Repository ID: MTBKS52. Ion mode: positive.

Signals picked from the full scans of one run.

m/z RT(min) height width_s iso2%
140.961 10.79 1.2e1 6 -
112.965 10.79 1.2e1 5 -
113.017 10.79 1.1e1 9 -
112.518 10.80 1.6e1 3 -
792.393 10.81 1.5e1 6 -
165.986 10.81 1.0e1 4 -
775.379 10.82 3.4e1 5 -
184.986 10.82 2.5e1 6 -
130.013 10.82 2.3e1 26 -
337.261 10.82 1.0e1 4 -
142.969 10.82 1.1e1 3 -
169.978 10.83 1.3e1 7 -
139.993 10.84 3.6e1 10 -
531.370 10.85 1.0e1 3 -
101.510 10.87 7.1e0 6 -
792.409 10.87 9.1e0 4 -
145.953 10.88 1.2e1 5 -
142.999 10.89 1.1e1 5 -
100.960 10.89 7.1e0 4 -
130.972 10.90 3.6e1 10 -
102.035 10.90 5.9e0 8 -
111.989 10.91 1.2e1 5 -
128.960 10.92 3.3e1 3 -
115.969 10.92 1.9e1 9 -
112.521 10.92 1.2e1 7 -
183.976 10.93 6.1e0 3 -
102.016 10.93 1.2e1 4 -
577.246 10.94 4.8e1 9 -
115.967 10.94 1.8e1 3 -
144.993 10.94 6.1e0 6 -
139.989 10.96 3.9e1 13 -
101.075 10.96 9.1e0 5 -
125.967 10.96 6.3e0 4 -
113.022 10.97 1.4e1 4 -
186.958 10.98 3.3e1 8 -
128.955 10.98 3.2e1 9 -
113.970 10.98 4.8e1 22 -
100.015 10.99 7.1e0 5 -
100.512 11.00 2.5e1 5 -
130.008 11.00 1.2e1 3 -
366.360 11.01 9.2e0 4 -
313.903 11.01 7.1e0 4 -
117.966 11.02 1.3e1 2 -
183.965 11.02 6.1e0 3 -
143.962 11.03 2.5e1 18 -
158.003 11.03 2.2e1 5 -
432.857 11.03 7.1e0 4 -
130.969 11.04 3.5e1 5 -
101.077 11.04 1.2e1 5 -
101.015 11.04 6.3e0 4 -
114.020 11.04 6.1e0 3 -
130.015 11.05 1.3e1 5 -
792.391 11.06 7.1e0 3 -
100.516 11.07 2.8e1 4 -
112.522 11.07 1.8e1 16 -
241.881 11.07 1.7e1 5 -
111.974 11.07 8.1e0 4 -
110.024 11.09 3.7e1 27 -
113.020 11.09 1.6e1 14 -
112.965 11.09 1.3e1 7 -
334.234 11.09 4.8e1 6 -
140.962 11.09 6.8e0 5 -
775.379 11.12 2.3e1 7 -
117.968 11.12 1.1e1 4 -
154.994 11.13 2.6e1 5 -
141.006 11.13 1.5e1 6 -
335.244 11.13 1.0e1 4 -
243.879 11.13 1.0e1 3 -
110.525 11.13 6.1e0 4 -
461.179 11.13 6.1e0 5 -
527.206 11.14 4.6e1 7 -
559.132 11.14 1.8e1 4 -
302.970 11.14 7.1e0 4 -
506.219 11.15 1.5e1 2 -
169.982 11.15 1.1e1 3 -
155.984 11.15 8.1e0 4 -
101.019 11.15 5.1e0 4 -
137.968 11.16 1.3e1 3 -
531.388 11.17 1.0e1 4 -
114.972 11.17 8.0e0 3 -
141.962 11.18 4.1e1 8 -
757.367 11.18 1.6e1 7 -
337.262 11.19 3.9e1 3 -
130.970 11.19 2.6e1 5 -
117.961 11.20 1.0e1 3 -
130.973 11.21 2.5e1 23 -
182.969 11.21 2.4e1 3 -
154.988 11.21 2.2e1 6 -
828.279 11.21 9.1e0 5 -
130.013 11.22 2.0e1 10 -
113.972 11.24 4.2e1 3 -
561.236 11.24 2.4e1 5 -
581.247 11.24 1.6e1 3 -
635.165 11.25 4.1e1 6 -
633.158 11.25 3.1e1 6 -
100.016 11.25 1.2e1 11 -
622.208 11.25 8.4e0 5 -
601.229 11.26 2.3e1 6 -
140.995 11.26 1.8e1 9 -
223.987 11.26 1.6e1 5 -
144.981 11.26 7.1e0 7 -
102.013 11.26 6.2e0 5 -
101.011 11.26 5.4e0 6 -
186.957 11.26 3.0e1 5 -
452.218 11.26 2.6e1 5 -
833.305 11.26 9.1e0 4 -
158.002 11.27 2.4e1 4 -
561.244 11.27 2.2e1 5 -
114.017 11.27 8.1e0 3 -
113.969 11.29 4.3e1 3 -
115.970 11.30 2.4e1 18 -
412.193 11.30 1.3e1 3 -
145.956 11.31 1.5e1 9 -
634.156 11.31 1.3e1 4 -
140.954 11.31 1.0e1 6 -
158.006 11.32 2.9e1 21 -
139.992 11.33 4.1e1 15 -
182.973 11.33 3.0e1 7 -
128.959 11.34 2.7e1 5 -
111.525 11.34 2.5e1 52 -
115.973 11.34 2.2e1 2 -
354.261 11.34 2.0e1 6 -
337.260 11.37 2.7e1 6 -
497.278 11.37 2.4e1 4 -
261.207 11.37 1.6e1 5 -
100.515 11.37 3.3e1 26 -
159.970 11.37 1.1e1 9 -
112.967 11.37 1.0e1 4 -
156.996 11.37 8.4e0 3 -
532.317 11.38 1.2e1 4 -
145.953 11.38 1.0e1 5 -
366.361 11.40 1.2e1 5 -
195.999 11.40 7.1e0 2 -
113.969 11.41 4.8e1 30 -
562.134 11.41 1.1e1 2 -
229.043 11.42 3.4e1 7 -
701.326 11.42 2.5e1 6 -
111.986 11.42 9.1e0 4 -
531.678 11.42 6.1e0 5 -
241.192 11.43 1.6e1 8 -
281.085 11.43 1.5e1 3 -
559.141 11.44 4.5e1 7 -
184.986 11.44 2.9e1 5 -
112.522 11.44 1.7e1 13 -
137.968 11.44 1.1e1 4 -
500.240 11.45 2.2e1 4 -
410.168 11.45 1.1e1 3 -
158.006 11.46 3.1e1 12 -
500.249 11.46 2.8e1 6 -
113.019 11.46 1.3e1 12 -
300.960 11.46 1.2e1 3 -
130.007 11.46 1.2e1 2 -
659.055 11.46 5.1e0 3 -
507.243 11.47 4.4e1 6 -
529.213 11.47 3.9e1 6 -
413.196 11.47 1.7e1 4 -
562.144 11.47 1.6e1 5 -
648.135 11.47 1.4e1 3 -
165.996 11.47 1.2e1 5 -
473.128 11.47 1.0e1 3 -
241.885 11.47 9.1e0 3 -
169.982 11.48 7.1e0 5 -
470.221 11.48 4.6e1 4 -
1009.436 11.48 2.4e1 3 -
111.528 11.48 1.8e1 7 -
602.244 11.48 1.4e1 2 -
534.180 11.48 1.4e1 6 -
1024.501 11.49 2.4e1 5 -
530.210 11.49 1.3e1 7 -
460.256 11.50 4.1e1 4 -
100.512 11.50 2.4e1 7 -
547.260 11.50 2.0e1 4 -
101.076 11.50 1.2e1 5 -
104.118 11.50 9.1e0 4 -
519.671 11.50 6.5e0 5 -
101.013 11.50 5.1e0 9 -
471.221 11.51 1.6e1 6 -
1040.609 11.51 1.1e1 3 -
337.255 11.52 2.1e1 7 -
366.342 11.52 8.1e0 5 -
531.199 11.52 7.1e0 5 -
287.622 11.53 3.6e1 7 -
563.138 11.53 1.3e1 4 -
633.170 11.53 3.7e1 8 -
619.224 11.54 2.9e1 9 -
601.227 11.55 2.9e1 7 -
288.626 11.55 2.7e1 8 -
540.255 11.55 9.1e0 3 -
223.986 11.56 1.2e1 3 -
171.992 11.56 6.1e0 6 -
511.225 11.57 1.6e1 4 -
634.178 11.57 1.5e1 4 -
112.518 11.57 1.2e1 6 -
279.116 11.57 5.6e0 4 -
141.968 11.58 4.3e1 5 -
560.342 11.58 3.5e1 3 -
568.199 11.58 3.1e1 4 -
184.985 11.58 3.0e1 3 -
1051.540 11.58 2.2e1 4 -
571.215 11.58 2.2e1 7 -
